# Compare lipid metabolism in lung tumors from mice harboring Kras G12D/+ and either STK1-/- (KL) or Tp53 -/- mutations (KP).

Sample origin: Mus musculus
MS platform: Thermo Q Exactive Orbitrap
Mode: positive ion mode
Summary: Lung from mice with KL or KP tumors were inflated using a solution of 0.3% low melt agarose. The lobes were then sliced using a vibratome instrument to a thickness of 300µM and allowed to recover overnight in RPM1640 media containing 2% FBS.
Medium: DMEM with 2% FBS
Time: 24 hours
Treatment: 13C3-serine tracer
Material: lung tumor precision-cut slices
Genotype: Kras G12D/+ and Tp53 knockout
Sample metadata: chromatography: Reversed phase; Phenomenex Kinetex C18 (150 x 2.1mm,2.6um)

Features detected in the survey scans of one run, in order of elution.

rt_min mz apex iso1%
10.69 822.563 7.0e5 56
10.70 854.537 3.9e6 44
10.70 1430.835 7.7e5 80
10.70 850.250 7.2e5 -
10.71 664.490 2.6e6 40
10.71 608.464 1.8e6 -
10.71 1463.976 1.2e6 104
10.71 851.250 6.4e5 62
10.71 759.457 6.0e5 -
10.71 888.575 5.7e5 -
10.72 782.568 5.0e5 47
10.73 905.513 3.4e6 63
10.73 803.521 2.9e6 38
10.73 821.532 1.6e6 58
10.73 1604.025 1.5e6 108
10.73 785.510 1.5e6 -
10.73 587.503 7.0e5 -
10.73 766.522 5.7e5 -
10.74 750.505 1.6e6 51
10.74 1441.994 1.5e6 104
10.75 750.563 4.4e6 43
10.75 921.772 3.5e6 34
10.75 746.531 2.5e6 43
10.75 1766.056 1.3e6 97
10.75 770.613 5.3e5 -
10.75 805.541 1.2e6 32
10.75 786.512 6.6e5 -
10.75 971.585 6.6e5 69
10.76 1742.056 1.8e6 95
10.76 634.479 1.1e6 39
10.76 688.489 1.1e6 39
10.76 555.292 1.1e6 37
10.76 1556.025 9.1e5 96
10.77 1718.057 2.9e6 117
10.77 944.769 2.0e6 -
10.77 774.563 1.8e6 61
10.77 951.810 1.4e6 -
10.77 755.520 1.3e6 61
10.77 776.747 9.7e5 -
10.77 1580.025 9.3e5 84
10.77 1735.084 8.5e5 97
10.77 770.531 6.9e5 -
10.78 920.769 5.4e6 -
10.78 948.800 3.4e6 -
10.78 1694.057 2.8e6 97
10.78 857.514 2.5e6 56
10.78 715.654 2.1e6 -
10.78 862.540 1.6e6 22
10.78 804.538 1.4e6 -
10.78 947.585 1.4e6 51
10.78 737.509 1.2e6 -
10.78 1670.056 1.2e6 87
10.78 790.558 1.0e6 -
10.78 773.531 9.9e5 44
10.78 767.594 9.2e5 -
10.78 728.511 8.6e5 -
10.78 1711.084 8.2e5 82
10.78 791.685 7.8e5 -
10.78 1209.778 7.2e5 48
10.78 758.568 6.4e5 -
10.78 946.775 6.0e5 -
10.78 898.765 5.5e5 -
10.78 765.670 5.5e5 45
10.78 802.594 5.1e5 53
10.79 923.586 9.2e5 47
10.79 773.615 5.1e5 -
10.80 687.542 6.8e5 -
10.80 902.800 6.2e5 -
10.81 512.467 5.2e6 28
10.81 647.421 4.4e6 41
10.81 881.513 3.4e6 52
10.81 949.803 2.7e6 -
10.81 579.508 2.4e6 43
10.81 1184.769 2.3e6 72
10.81 884.805 1.7e6 -
10.81 945.772 1.4e6 -
10.81 665.432 1.3e6 51
10.81 800.579 1.0e6 43
10.81 936.775 6.6e5 -
10.81 893.673 6.2e5 -
10.81 848.750 5.6e5 -
10.81 768.598 5.1e5 -
10.82 886.760 7.6e5 64
10.82 682.458 7.4e5 38
10.82 721.674 5.6e5 65
10.82 716.657 1.0e6 73
10.83 537.487 2.4e6 31
10.83 704.511 2.2e6 -
10.83 1654.040 8.7e5 86
10.83 1175.794 8.6e5 -
10.83 777.751 6.2e5 -
10.83 709.500 5.6e5 -
10.84 817.498 2.5e6 50
10.84 1199.794 1.3e6 86
10.84 734.496 1.1e6 -
10.84 1630.041 1.0e6 98
10.84 952.813 9.7e5 -
10.84 1223.794 8.4e5 66
10.84 1590.024 6.6e5 63
10.84 799.566 6.3e5 -
